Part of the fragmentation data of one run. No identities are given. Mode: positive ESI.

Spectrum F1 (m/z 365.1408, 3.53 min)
#1 365.1354=100
#2 363.1784=13
#3 215.1270=9
#4 291.1948=6
#5 191.1315=5
#6 267.1071=4
#7 332.2373=4
#8 133.0836=4
#9 238.1420=4
#10 137.1020=4
#11 150.0924=4
#12 197.1146=4
#13 237.1643=4
#14 251.1991=4
#15 349.1942=4
#16 125.0993=4
#17 243.1049=4
#18 151.9860=3
#19 167.0762=3
#20 200.0845=3
#21 276.8845=3
#22 292.1925=3

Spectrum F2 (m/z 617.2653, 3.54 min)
#1 617.2566=100
#2 615.2489=9
#3 337.0992=9
#4 615.3135=9
#5 285.1779=8
#6 113.0580=7
#7 182.1284=6
#8 332.1575=6
#9 484.6555=6
#10 614.7436=6
#11 190.0583=6
#12 483.6581=6
#13 108.0517=6
#14 165.1237=6
#15 321.1624=6
#16 321.2194=6
#17 380.2418=6
#18 403.7387=6
#19 496.9483=6
#20 123.0398=6
#21 175.0376=6
#22 307.1675=6

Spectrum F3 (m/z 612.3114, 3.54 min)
#1 283.1694=100
#2 307.1707=56
#3 107.0492=52
#4 301.1774=31
#5 361.1796=30
#6 612.3022=26
#7 379.1897=24
#8 295.1031=21
#9 150.0744=20
#10 308.1703=19
#11 259.0764=19
#12 284.1690=19
#13 173.0992=15
#14 189.1264=15
#15 133.0517=13
#16 415.2083=11
#17 610.3276=11
#18 331.2125=10
#19 362.1809=10
#20 97.0273=10
#21 115.0366=10
#22 297.1386=10

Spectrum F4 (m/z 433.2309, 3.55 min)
#1 307.1674=100
#2 107.0493=31
#3 361.1819=30
#4 349.1788=19
#5 131.0495=18
#6 187.1109=18
#7 379.1887=17
#8 350.1830=14
#9 308.1716=14
#10 173.0575=10
#11 285.1530=10
#12 317.1139=9
#13 203.0685=9
#14 133.0631=8
#15 223.0938=8
#16 239.0888=8
#17 147.0815=8
#18 174.0684=8
#19 159.0818=7
#20 243.1031=7
#21 319.1671=7
#22 121.0632=7

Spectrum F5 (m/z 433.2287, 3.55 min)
#1 307.1695=100
#2 107.0487=40
#3 349.1798=29
#4 308.1712=27
#5 361.1807=27
#6 173.0957=22
#7 379.1910=21
#8 350.1773=19
#9 433.2311=19
#10 131.0484=15
#11 362.1765=14
#12 319.1638=14
#13 213.1021=13
#14 187.1112=12
#15 173.0599=11
#16 133.0502=10
#17 167.0670=10
#18 189.1240=10
#19 235.0917=9
#20 305.1518=9
#21 147.0822=8
#22 121.0707=8

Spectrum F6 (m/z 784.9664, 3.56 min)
#1 365.1367=100
#2 366.1401=30
#3 782.4780=18
#4 782.9796=14
#5 369.1880=14
#6 365.1964=13
#7 369.2238=12
#8 783.2344=12
#9 133.0838=10
#10 368.2083=10
#11 327.1911=10
#12 364.1711=8
#13 367.2054=8
#14 206.0965=7
#15 303.1513=7
#16 362.1782=7
#17 783.2690=7
#18 573.2505=6
#19 613.3372=6
#20 730.0347=6
#21 219.0963=6
#22 315.1443=6

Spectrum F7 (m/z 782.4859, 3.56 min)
#1 365.1366=100
#2 366.1383=29
#3 367.2083=11
#4 133.0838=10
#5 362.1699=8
#6 367.1540=8
#7 365.1937=7
#8 366.1950=7
#9 271.1644=6
#10 363.1751=6
#11 578.2951=6
#12 525.2941=6
#13 752.8088=6
#14 199.0957=5
#15 441.1841=5
#16 489.9262=5
#17 527.3329=5
#18 371.1435=5
#19 430.2131=5
#20 779.3265=5
#21 103.0377=5
#22 221.1375=5

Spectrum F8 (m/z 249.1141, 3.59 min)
#1 107.0497=100
#2 159.1219=100
#3 215.0570=96
#4 159.0767=92
#5 158.1078=88
#6 193.1239=88
#7 238.0713=88
#8 207.0280=83
#9 229.0657=83
#10 247.0505=83
#11 247.0866=83
#12 144.0553=79
#13 232.9972=79

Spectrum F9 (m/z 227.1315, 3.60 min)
#1 163.1121=100
#2 209.1171=56
#3 135.1168=40
#4 181.1224=34
#5 164.1145=30
#6 145.0993=19
#7 105.0304=11
#8 121.1024=11
#9 136.1160=11
#10 95.0874=11
#11 149.0588=10
#12 107.0489=8
#13 117.0648=8
#14 209.1532=8
#15 118.0695=7
#16 129.0662=7
#17 101.0554=7
#18 139.0760=7
#19 109.1000=6
#20 126.0618=6
#21 153.1282=6
#22 99.0450=6

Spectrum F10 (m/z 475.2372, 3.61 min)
#1 249.1100=100
#2 250.1153=24
#3 281.1474=14
#4 475.2322=11
#5 473.1737=9
#6 452.9261=7
#7 258.1153=6
#8 271.1036=6
#9 433.2662=6
#10 457.1715=6
#11 146.0931=6
#12 233.0795=6
#13 272.1246=6
#14 285.1160=6
#15 251.0937=6
#16 114.0898=6
#17 255.0302=6
#18 257.1133=6
#19 151.0389=5
#20 214.0727=5
#21 457.2583=5
#22 459.2220=5

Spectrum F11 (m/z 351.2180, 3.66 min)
#1 349.1990=100
#2 349.1602=24
#3 167.1122=17
#4 253.1090=17
#5 149.0639=15
#6 182.1070=15
#7 335.2460=15
#8 139.1089=14
#9 234.1854=14
#10 259.1032=14
#11 271.1384=14
#12 157.0845=13
#13 227.0916=13
#14 335.1281=13
#15 107.0518=13
#16 124.0807=13
#17 175.1166=13
#18 204.1149=13
#19 217.1497=13
#20 227.0242=13
#21 249.1456=13
#22 267.1234=13

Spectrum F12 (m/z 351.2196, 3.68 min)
#1 349.1959=100
#2 131.0729=33
#3 111.0461=29
#4 331.1437=29
#5 207.1311=28
#6 319.0920=28
#7 291.1296=27
#8 149.1391=26
#9 181.0889=26
#10 233.0518=26
#11 268.0795=26
#12 305.2874=25
#13 133.1042=24
#14 177.0927=24
#15 197.1369=24
#16 233.1217=24
#17 251.1217=24
#18 129.0910=22
#19 139.0737=22
#20 167.1378=22
#21 183.0741=22
#22 193.1270=19

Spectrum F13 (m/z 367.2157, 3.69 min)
#1 365.1361=100
#2 365.1954=28
#3 367.2112=22
#4 195.0990=17
#5 209.1187=9
#6 196.1103=8
#7 117.0918=8
#8 307.2254=6
#9 174.0264=6
#10 229.0808=6
#11 326.1088=5
#12 285.1462=5
#13 166.0959=5
#14 175.1139=5
#15 264.0356=5
#16 267.1461=5
#17 133.0835=5
#18 245.0609=5
#19 248.1016=5
#20 249.1047=5
#21 268.1609=5
#22 309.1625=5

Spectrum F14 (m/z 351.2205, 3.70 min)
#1 349.1967=100
#2 133.0972=33
#3 290.0518=32
#4 240.1001=23
#5 207.1367=22
#6 135.1048=20
#7 139.0756=19
#8 151.0339=19
#9 165.1236=19
#10 246.0202=19
#11 308.1424=19
#12 110.0969=18
#13 170.0289=18
#14 279.1517=18
#15 125.0881=18
#16 153.0909=18
#17 211.1302=18
#18 225.0423=18
#19 251.1453=18
#20 292.0325=18
#21 299.1250=18
#22 317.1770=18

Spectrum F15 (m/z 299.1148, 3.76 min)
#1 297.1465=100
#2 237.0946=94
#3 279.1397=80
#4 211.0581=47
#5 238.0952=45
#6 258.2550=41
#7 257.2453=37
#8 165.0720=31
#9 261.1285=28
#10 223.0752=27
#11 271.0765=22
#12 199.0748=21
#13 128.0630=20
#14 225.0709=19
#15 252.1072=18
#16 275.2542=18
#17 91.0569=17
#18 143.1094=17
#19 141.9606=15
#20 151.0071=15
#21 195.0793=15
#22 197.0580=15

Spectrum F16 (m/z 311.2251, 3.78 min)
#1 211.1686=100
#2 193.1582=75
#3 100.0749=68
#4 175.1488=50
#5 165.1236=49
#6 293.2106=49
#7 207.1348=46
#8 275.1999=46
#9 128.1067=43
#10 155.1064=42
#11 127.1093=38
#12 151.0736=38
#13 257.1883=37
#14 273.1880=37
#15 276.2018=37
#16 183.1358=36
#17 309.1311=36
#18 101.0754=33
#19 105.0690=33
#20 127.0751=31
#21 296.1442=30
#22 109.0283=27

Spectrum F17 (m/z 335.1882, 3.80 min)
#1 150.0625=100
#2 299.1732=74
#3 280.0394=71
#4 185.9908=68
#5 300.1334=68
#6 217.1144=62
#7 210.9974=59
#8 299.1422=59
#9 311.6740=59
#10 219.1081=56
#11 290.1670=56
#12 333.1707=41

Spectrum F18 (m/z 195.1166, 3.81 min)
#1 195.1145=100
#2 105.0336=24
#3 106.0380=10
#4 123.0451=8
#5 137.0349=7
#6 153.0668=7
#7 177.0909=6
#8 151.0513=4
#9 121.0412=3
#10 125.0350=3
#11 175.1455=3
#12 193.0981=3
#13 135.0541=3
#14 135.9683=3
#15 123.0222=3
#16 131.0069=3
#17 135.1155=3
#18 143.0715=3
#19 139.0516=3
#20 109.0066=2
#21 184.0816=2
#22 193.1579=2

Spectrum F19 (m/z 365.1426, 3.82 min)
#1 363.2080=100
#2 363.2841=56
#3 263.1190=42
#4 201.1138=39
#5 269.1614=39
#6 271.2104=37
#7 105.0331=35
#8 123.0820=34
#9 243.0945=34
#10 243.1444=34
#11 186.1347=32
#12 189.0702=32
#13 236.0816=32
#14 249.1489=32
#15 259.2025=32
#16 89.0384=31
#17 123.1148=31
#18 133.0354=31
#19 161.0185=31
#20 197.0086=31
#21 198.1236=31
#22 204.1064=31

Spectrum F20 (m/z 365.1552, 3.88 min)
#1 363.2121=100
#2 193.1182=66
#3 94.9159=46
#4 123.0816=43
#5 159.1143=41
#6 349.0453=41
#7 174.1181=39
#8 256.0812=39
#9 362.2187=39
#10 247.0816=38
#11 265.1965=38
#12 311.2162=38
#13 123.0419=36
#14 127.1130=36
#15 241.0808=36
#16 247.1285=36
#17 249.1171=36
#18 310.2049=36
#19 323.1533=36
#20 329.1884=36
#21 133.0995=34
#22 191.1423=34

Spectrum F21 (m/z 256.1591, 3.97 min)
#1 163.0753=100
#2 105.0331=32
#3 164.0790=17
#4 239.1297=4
#5 106.0361=3
#6 215.0210=3
#7 107.0352=3
#8 139.1158=2
#9 240.1297=2
#10 229.0775=2
#11 246.0638=2
#12 95.0864=2
#13 112.0518=2
#14 123.1191=2
#15 190.1677=2
#16 210.1496=2
#17 111.1130=2
#18 142.0506=2
#19 137.0622=2
#20 165.0798=1
#21 219.1697=1
#22 220.2099=1

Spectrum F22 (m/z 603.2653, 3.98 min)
#1 365.1343=100
#2 366.1383=23
#3 261.1072=18
#4 367.2038=17
#5 432.2401=11
#6 132.9986=10
#7 251.1705=10
#8 281.1649=10
#9 411.7313=10
#10 107.0846=9
#11 135.0840=9
#12 399.1693=9
#13 114.0940=9
#14 152.0594=9
#15 191.1726=9
#16 222.1260=9
#17 459.2693=9
#18 543.3497=9
#19 139.0947=8
#20 158.1077=8
#21 220.1068=8
#22 341.0903=8

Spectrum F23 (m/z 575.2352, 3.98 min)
#1 337.1033=100
#2 261.1105=30
#3 338.1070=19
#4 262.1117=11
#5 215.0248=10
#6 295.8399=9
#7 373.1492=8
#8 534.4790=8
#9 203.0056=8
#10 314.1110=8
#11 329.2072=8
#12 443.1418=8
#13 321.2049=8
#14 338.1630=8
#15 339.0518=8
#16 203.1359=7
#17 239.1276=7
#18 271.1512=7
#19 446.1350=7
#20 124.0474=7
#21 128.0742=7
#22 143.1070=7

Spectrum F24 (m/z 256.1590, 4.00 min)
#1 163.0755=100
#2 105.0336=21
#3 164.0778=16
#4 106.0356=6
#5 239.1286=4
#6 240.1002=3
#7 129.0504=3
#8 105.0709=3
#9 124.1250=3
#10 221.0813=3
#11 223.0901=3
#12 198.1879=3
#13 112.9671=2
#14 131.1047=2
#15 145.0592=2
#16 220.2072=2
#17 232.1149=2
#18 149.0079=2
#19 173.1567=2
#20 184.0761=2
#21 213.9185=2
#22 240.1342=2

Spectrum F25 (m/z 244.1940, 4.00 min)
#1 226.1798=100
#2 198.1876=39
#3 208.1682=31
#4 163.1484=24
#5 227.1839=19
#6 181.1588=15
#7 180.1703=14
#8 165.1263=12
#9 173.1292=10
#10 183.1386=9
#11 209.1757=8
#12 115.1007=8
#13 116.0668=8
#14 137.1368=7
#15 171.0363=7
#16 134.1019=7
#17 208.1997=7
#18 139.0713=7
#19 207.1310=7
#20 93.0733=6
#21 124.1161=6
#22 139.1135=6

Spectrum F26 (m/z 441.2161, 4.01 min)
#1 439.2301=100
#2 175.1377=74
#3 253.1184=74
#4 226.1921=66
#5 227.1290=66
#6 234.0911=61
#7 245.1853=61
#8 426.2717=61
#9 95.0497=58
#10 219.0993=58
#11 407.2777=58
#12 117.0904=55
#13 155.0553=55
#14 261.1489=55
#15 347.1870=55
#16 390.2232=55
#17 110.0740=53
#18 133.0835=53
#19 159.1244=53
#20 201.0304=53
#21 271.1579=53
#22 289.0471=53

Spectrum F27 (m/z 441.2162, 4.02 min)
#1 441.2103=100
#2 261.1059=13
#3 425.3054=11
#4 385.2292=9
#5 199.1370=8
#6 439.2268=8
#7 317.1203=8
#8 123.0807=8
#9 378.9361=8
#10 209.0381=7
#11 343.1784=7
#12 409.2235=7
#13 147.0751=7
#14 151.0779=7
#15 173.1043=7
#16 181.0995=7
#17 389.2787=7
#18 400.2639=7
#19 401.2660=7
#20 114.0940=7
#21 149.0904=7
#22 223.1362=7

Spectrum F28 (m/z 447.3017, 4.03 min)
#1 433.2069=100
#2 155.0696=18
#3 261.1103=11
#4 101.0581=9
#5 111.0418=9
#6 431.1950=8
#7 434.2076=8
#8 445.2467=7
#9 393.2609=7
#10 225.0942=6
#11 393.2216=6
#12 173.0840=5
#13 255.1626=5
#14 273.1421=5
#15 276.1437=5
#16 411.2635=5
#17 113.0643=5
#18 153.0909=5
#19 198.0143=5
#20 203.0821=5
#21 236.0753=5
#22 380.1368=5

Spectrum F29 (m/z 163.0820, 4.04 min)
#1 105.0333=100
#2 106.0362=12
#3 105.0575=5
#4 135.0494=5
#5 139.9801=5
#6 140.0295=4
#7 161.1017=4

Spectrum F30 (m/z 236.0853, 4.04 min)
#1 163.0758=100
#2 105.0336=19
#3 117.0911=16
#4 123.0439=3
#5 142.0293=2
#6 234.1213=2
#7 142.0530=2
#8 221.1170=2
#9 226.0993=2
#10 91.0569=2
#11 123.0111=2
#12 147.1161=2
#13 202.0974=2
#14 214.1016=1
#15 138.0369=1
#16 219.1335=1

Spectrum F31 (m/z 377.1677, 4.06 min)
#1 258.1023=100
#2 295.0820=25
#3 259.1053=19
#4 277.0723=15
#5 105.0352=13
#6 260.0974=12
#7 160.9860=11
#8 191.1066=9
#9 215.0234=9
#10 345.6623=8
#11 205.0844=7
#12 343.2288=7
#13 119.0458=7
#14 149.0613=7
#15 209.0784=7
#16 345.1635=7
#17 173.9948=7
#18 201.1319=7
#19 237.0411=7
#20 248.1140=7
#21 278.0930=7
#22 313.1046=7

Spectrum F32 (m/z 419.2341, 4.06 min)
#1 401.2157=100
#2 227.1275=77
#3 245.1373=37
#4 213.1133=34
#5 419.2355=21
#6 231.1234=20
#7 383.2037=20
#8 402.2197=18
#9 214.1133=18
#10 246.1437=12
#11 261.1091=12
#12 417.2084=11
#13 384.2040=10
#14 171.0999=9
#15 189.1137=9
#16 112.9903=8
#17 135.0886=8
#18 98.9776=8
#19 298.1664=8
#20 189.1329=7
#21 295.2178=7
#22 302.1447=7

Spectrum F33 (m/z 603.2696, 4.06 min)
#1 365.1355=100
#2 261.1106=40
#3 366.1385=31
#4 503.5023=10
#5 262.1091=9
#6 233.1246=8
#7 481.2166=8
#8 215.0977=8
#9 244.0285=8
#10 261.1424=8
#11 280.1357=8
#12 435.2711=8
#13 247.1410=7
#14 259.0870=7
#15 166.0856=7
#16 229.1228=7
#17 345.8397=7
#18 385.1128=7
#19 215.0248=7
#20 355.1935=7
#21 367.1997=7
#22 441.1602=7

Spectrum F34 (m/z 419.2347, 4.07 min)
#1 401.2166=100
#2 227.1273=47
#3 245.1382=37
#4 383.2067=33
#5 231.1243=29
#6 213.1112=26
#7 217.1433=22
#8 419.2383=20
#9 171.1018=18
#10 387.2336=15
#11 402.2215=15
#12 228.1253=13
#13 417.1874=11
#14 181.0538=11
#15 313.1988=10
#16 405.2436=10
#17 141.0830=9
#18 155.0749=9
#19 215.1267=9
#20 203.1160=8
#21 210.1086=8
#22 386.9308=8

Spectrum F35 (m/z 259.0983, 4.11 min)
#1 206.1220=100
#2 129.0751=96
#3 185.1527=86
#4 219.9297=79
#5 257.2545=79
#6 106.0337=71
#7 96.9978=68
#8 122.9559=68
#9 125.0169=68
#10 167.0683=68
#11 185.1889=68
#12 223.1790=68
#13 225.1450=61

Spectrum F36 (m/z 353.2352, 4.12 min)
#1 351.2151=100
#2 351.1730=40
#3 336.1875=18
#4 329.1564=16
#5 175.1084=16
#6 250.1158=14
#7 95.0515=14
#8 348.8222=14
#9 179.1030=13
#10 338.2064=13
#11 347.2088=13
#12 137.1040=13
#13 179.0690=13
#14 219.0872=13
#15 338.1699=12
#16 109.1019=11
#17 119.0850=11
#18 160.1189=11
#19 205.1611=11
#20 305.2036=11
#21 330.0768=11
#22 333.1614=11

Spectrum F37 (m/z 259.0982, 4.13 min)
#1 259.0948=100
#2 208.1019=50
#3 209.1385=43
#4 101.0593=40
#5 103.0799=40
#6 191.1422=38
#7 164.0817=37
#8 119.0847=35
#9 244.1277=35
#10 133.1132=33
#11 161.1393=33
#12 183.1357=33
#13 201.1796=33
#14 219.2108=33
#15 141.0547=32
#16 212.1047=32
#17 240.1369=32
#18 244.1556=32
#19 257.2538=30

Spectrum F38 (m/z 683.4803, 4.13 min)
#1 353.2297=100
#2 354.2317=22
#3 351.2091=17
#4 329.1888=11
#5 316.1754=11
#6 105.0697=10
#7 471.2763=10
#8 139.0735=10
#9 303.1059=10
#10 358.8634=10
#11 395.4795=10
#12 528.1270=10
#13 367.1513=9
#14 469.1810=9
#15 479.2861=9
#16 515.3076=9
#17 550.3276=9
#18 214.1218=9
#19 409.2295=9
#20 546.9747=9
#21 601.1006=9
#22 190.1238=9

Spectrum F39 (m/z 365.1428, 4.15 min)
#1 167.0652=100
#2 139.1111=96
#3 296.1101=88
#4 322.2390=88
#5 107.0846=85
#6 165.0840=85
#7 363.1868=85
#8 217.8708=81
#9 334.1786=81
#10 349.1916=81
#11 143.0428=77
#12 320.8024=77
#13 139.9848=73
#14 173.0939=73
#15 232.0815=73
#16 270.1798=73
#17 275.1204=73
#18 284.0694=73
#19 311.2002=73
#20 329.1819=73
#21 346.2337=73

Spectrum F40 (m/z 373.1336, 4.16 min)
#1 373.1283=100
#2 315.0835=11
#3 153.0178=8
#4 327.0518=8
#5 181.0137=7
#6 328.0538=5
#7 165.0554=5
#8 358.1054=5
#9 343.0806=3
#10 163.0744=3
#11 311.0531=3
#12 299.0525=3
#13 125.0230=3
#14 148.0533=3
#15 273.0732=3
#16 183.0149=2
#17 169.0815=2
#18 355.0700=2
#19 109.0626=2
#20 164.0040=2
#21 352.2061=2
#22 371.1726=2

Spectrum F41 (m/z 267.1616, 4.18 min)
#1 265.1470=100
#2 131.0819=42
#3 196.0942=42
#4 95.0865=39
#5 175.0718=35
#6 251.1982=35
#7 164.1084=33
#8 113.0241=32
#9 185.0971=32
#10 193.1598=32
#11 179.1091=30
#12 201.1404=30
#13 232.2058=30
#14 133.1019=29
#15 97.0625=28
#16 108.0951=28
#17 145.0975=28
#18 191.1012=28
#19 204.0693=28
#20 214.1017=28
#21 210.1233=25
#22 249.1453=25

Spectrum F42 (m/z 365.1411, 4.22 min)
#1 233.1519=100
#2 261.0588=96
#3 291.1295=96
#4 117.0606=92
#5 163.0734=88
#6 267.1004=88
#7 301.1419=88
#8 363.1680=88
#9 167.0682=84
#10 204.1403=84
#11 253.0993=84
#12 129.0661=80
#13 185.0917=80
#14 252.2018=80
#15 277.2118=80
#16 328.1654=80
#17 155.1022=76
#18 187.0334=76
#19 251.1263=76
#20 253.1531=76
#21 293.0731=76
#22 303.1685=76

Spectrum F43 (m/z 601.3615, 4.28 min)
#1 283.1684=100
#2 107.0493=49
#3 365.1335=33
#4 284.1717=28
#5 108.0496=26
#6 147.0793=15
#7 189.1253=14
#8 261.1054=13
#9 285.1717=13
#10 391.6736=11
#11 288.1823=10
#12 299.1352=10
#13 281.9021=10
#14 295.1768=10
#15 199.1321=9
#16 323.0175=9
#17 502.2850=9
#18 520.7244=9
#19 528.3193=9
#20 109.0251=9
#21 133.0646=9
#22 133.0876=9

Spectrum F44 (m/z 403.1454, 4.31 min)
#1 343.0477=100
#2 327.0841=97
#3 173.1174=95
#4 357.0664=82
#5 385.2205=82
#6 165.0553=79
#7 373.0922=77
#8 171.1038=72
#9 284.0691=72
#10 245.1509=69
#11 260.1135=67
#12 163.0759=66
#13 388.1143=62
#14 328.0597=61
#15 119.0848=57
#16 301.0768=57
#17 302.0736=56
#18 330.0739=54
#19 278.1310=51
#20 189.1125=49
#21 367.2454=49
#22 97.1024=48

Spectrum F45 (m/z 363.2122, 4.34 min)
#1 155.1039=100
#2 345.1668=83
#3 309.2049=78
#4 201.0825=73
#5 237.0960=70
#6 152.1255=68
#7 99.1122=65
#8 249.1936=65
#9 310.2188=65
#10 151.1142=63
#11 105.0737=60
#12 247.1753=60
#13 256.1702=60
#14 135.1140=58
#15 207.0679=58
#16 209.1243=58
#17 259.3270=58
#18 331.9905=58
#19 163.0744=55
#20 231.1978=55
#21 115.0537=52
#22 164.0766=52

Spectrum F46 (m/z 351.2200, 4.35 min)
#1 349.2018=100
#2 151.0925=19
#3 313.1954=19
#4 336.2242=19
#5 300.2365=17
#6 109.0978=17
#7 123.0507=17
#8 234.0999=17
#9 91.0550=16
#10 181.0833=16
#11 238.1171=15
#12 291.1294=15
#13 169.0813=14
#14 193.0823=14
#15 206.1192=14
#16 223.1315=14
#17 239.0507=14
#18 291.1870=14
#19 331.2100=14
#20 175.1506=14
#21 199.1405=14
#22 217.0703=14

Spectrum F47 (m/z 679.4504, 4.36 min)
#1 351.2143=100
#2 353.2300=39
#3 352.2193=19
#4 354.2277=14
#5 349.1949=13
#6 173.1218=9
#7 418.9962=9
#8 337.1099=8
#9 351.1674=8
#10 117.0713=8
#11 280.1722=7
#12 331.2503=7
#13 133.0811=7
#14 169.1072=7
#15 488.2534=7
#16 519.9080=7
#17 95.0826=6
#18 174.0997=6
#19 224.0888=6
#20 373.1890=6
#21 646.0338=6
#22 652.7214=6

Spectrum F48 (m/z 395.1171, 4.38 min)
#1 380.0896=100
#2 393.1860=93
#3 365.0652=78
#4 393.2205=78
#5 393.2641=78
#6 128.9893=71
#7 201.1375=68
#8 135.0794=66
#9 179.0721=66
#10 191.1368=63
#11 392.3380=63
#12 149.0613=59
#13 264.1065=59
#14 183.1385=56
#15 207.1023=56
#16 233.1154=56
#17 188.1416=54
#18 202.1341=54
#19 207.1452=54
#20 239.1490=54
#21 260.1377=54
#22 321.1793=54

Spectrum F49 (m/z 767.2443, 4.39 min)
#1 395.1092=100
#2 396.1149=26
#3 397.1129=15
#4 365.0617=12
#5 413.1970=7
#6 767.2510=7
#7 350.2014=6
#8 765.3852=6
#9 395.2426=6
#10 279.1915=6
#11 130.0777=5
#12 162.0645=5
#13 568.0424=5
#14 133.0835=5
#15 167.0863=5
#16 173.0991=5
#17 212.1266=5
#18 319.1700=5
#19 486.3022=5
#20 757.8409=5
#21 97.0644=5
#22 419.2568=5

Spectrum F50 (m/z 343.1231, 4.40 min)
#1 153.0174=100
#2 163.0757=90
#3 293.2095=54
#4 313.0695=50
#5 328.0916=50
#6 133.0629=42
#7 105.0325=41
#8 125.0250=40
#9 307.1937=31
#10 242.0550=30
#11 241.0467=30
#12 341.2801=30
#13 189.1121=27
#14 311.2179=26
#15 164.0796=25
#16 181.0174=24
#17 193.1209=24
#18 291.1913=24
#19 171.1038=23
#20 231.1752=22
#21 299.0925=21
#22 270.0493=20

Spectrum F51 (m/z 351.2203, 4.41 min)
#1 349.1981=100
#2 295.2228=54
#3 165.0852=44
#4 349.1588=44
#5 168.0771=43
#6 315.2006=40
#7 349.1194=40
#8 251.1514=35
#9 295.1562=35
#10 296.2318=35
#11 333.2051=35
#12 147.9854=33
#13 285.1056=33
#14 317.1874=33
#15 147.1281=32
#16 251.1180=32
#17 155.0985=30
#18 156.1389=30
#19 237.1241=30
#20 173.1360=27

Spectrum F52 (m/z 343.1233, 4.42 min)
#1 163.0754=100
#2 153.0182=89
#3 313.0736=81
#4 181.0136=69
#5 293.2135=64
#6 105.0339=47
#7 328.0955=46
#8 199.0227=44
#9 135.0435=40
#10 308.2190=36
#11 157.1219=35
#12 243.0963=32
#13 285.0759=31
#14 164.0807=31
#15 311.2184=31
#16 173.1138=29
#17 133.0610=27
#18 275.1951=27
#19 284.0732=25
#20 325.2329=24
#21 116.0808=23
#22 242.0549=23

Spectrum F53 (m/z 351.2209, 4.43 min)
#1 349.1979=100
#2 349.1573=86
#3 245.1228=71
#4 229.0775=69
#5 139.0735=63
#6 183.0819=63
#7 230.8895=63
#8 113.9771=60
#9 141.0948=60
#10 269.2034=57
#11 211.0925=54

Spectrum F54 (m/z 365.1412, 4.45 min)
#1 291.1993=100
#2 97.0643=68
#3 119.0891=68
#4 167.0682=68
#5 347.1014=68
#6 313.1917=65
#7 345.2038=62
#8 287.2715=59
#9 303.1994=59
#10 106.0767=57
#11 141.0996=57
#12 145.1022=57
#13 208.1335=57
#14 173.1356=54
#15 293.2192=54
#16 314.1425=54
#17 90.9507=51
#18 151.1120=51
#19 173.0911=51
#20 255.9761=51
#21 273.1024=51
#22 327.2187=51

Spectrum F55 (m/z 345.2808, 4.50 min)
#1 226.2168=100
#2 227.2195=14
#3 163.0756=3
#4 228.2226=3
#5 105.0339=2
#6 293.2151=1
#7 299.2712=1
#8 155.1083=1
#9 291.1919=1
#10 315.1618=1

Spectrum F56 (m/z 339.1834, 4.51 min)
#1 337.1042=100
#2 141.0901=18
#3 337.2009=15
#4 277.1771=11
#5 239.1644=9
#6 226.0753=9
#7 297.1714=9
#8 321.0693=9
#9 177.1136=8
#10 247.1659=8
#11 312.1020=8
#12 319.1995=8
#13 275.1994=8
#14 135.0839=8
#15 211.1676=8
#16 271.1674=8
#17 123.0816=7
#18 306.0448=7
#19 125.0969=7
#20 135.1186=7
#21 303.1970=7
#22 117.0692=7

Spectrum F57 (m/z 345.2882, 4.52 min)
#1 226.2177=100
#2 227.2180=38
#3 163.0749=33
#4 164.0812=15
#5 291.1961=14
#6 135.0816=13
#7 105.0335=12
#8 287.1402=10
#9 219.2020=10
#10 274.1384=10
#11 222.1140=10
#12 183.0954=9
#13 278.1591=9
#14 116.0025=8
#15 155.1071=8
#16 306.0205=8
#17 325.2007=8
#18 127.0760=8
#19 207.0879=8
#20 254.1472=8
#21 309.2390=8
#22 215.9586=7

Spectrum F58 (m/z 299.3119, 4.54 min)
#1 240.2328=100
#2 241.2359=11
#3 249.1861=2
#4 257.2544=2
#5 183.1788=1
#6 279.2346=1
#7 283.1854=1

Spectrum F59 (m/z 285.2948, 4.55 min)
#1 240.2320=100
#2 241.2341=15
#3 106.0873=3
#4 242.2353=1
#5 86.0952=1
#6 113.0579=1
#7 163.1090=1
#8 200.1265=1
#9 185.1214=1
#10 267.1924=1
#11 120.1002=1
#12 131.0865=1
#13 184.1786=1
#14 241.0499=1
#15 243.2368=1
#16 273.1093=1
#17 211.1389=1
#18 221.1463=1
#19 99.9691=1
#20 123.1147=1
#21 155.1047=1
#22 227.8156=1

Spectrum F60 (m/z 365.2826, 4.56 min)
#1 307.2716=100
#2 262.2122=71
#3 243.1012=35
#4 126.0520=19
#5 275.2029=17
#6 319.2375=15
#7 362.7671=15
#8 240.2311=13
#9 201.1685=13
#10 363.1858=13
#11 363.2290=13
#12 115.0602=12
#13 163.1140=12
#14 199.8229=12
#15 343.1202=12
#16 127.0570=12
#17 127.1130=12
#18 175.1322=12
#19 185.0078=12
#20 186.1264=12
#21 193.1127=12
#22 216.1282=12

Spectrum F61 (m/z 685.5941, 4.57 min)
#1 240.2316=100
#2 343.2944=93
#3 241.2346=37
#4 344.3005=18
#5 365.2819=11
#6 242.2359=6
#7 324.6705=6
#8 345.2985=6
#9 121.0586=6
#10 183.1718=5
#11 126.0483=5
#12 195.0987=5
#13 135.0840=5
#14 177.1190=5
#15 219.1315=5
#16 257.1609=5
#17 331.2040=5
#18 619.7369=5
#19 656.0732=5
#20 114.1025=5
#21 147.1209=5
#22 184.1813=5

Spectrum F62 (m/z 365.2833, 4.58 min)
#1 262.2120=100
#2 307.2694=95
#3 363.2160=67
#4 157.1227=60
#5 308.2735=60
#6 349.2041=58
#7 121.1030=47
#8 142.0766=47
#9 221.0664=47
#10 339.0956=47
#11 207.1108=45
#12 263.2200=44
#13 109.1019=42
#14 316.2038=42
#15 322.2103=42
#16 344.0671=42
#17 98.9756=40
#18 127.1107=40
#19 319.2693=40
#20 153.1301=38
#21 179.1169=38
#22 249.1107=38

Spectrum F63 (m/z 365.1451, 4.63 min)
#1 275.2027=100
#2 167.0727=97
#3 234.1059=70
#4 349.2318=70
#5 363.2314=70
#6 220.9363=62
#7 157.0146=59
#8 239.0937=59
#9 327.2346=59
#10 134.0645=57
#11 147.0413=57
#12 250.0781=57
#13 311.1895=57
#14 326.0258=57
#15 228.1366=54
#16 249.0731=51
#17 337.2127=51
#18 347.2505=46
#19 363.1782=41

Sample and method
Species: Homo sapiens
Mass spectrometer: maXis
Material: skin swab
Study: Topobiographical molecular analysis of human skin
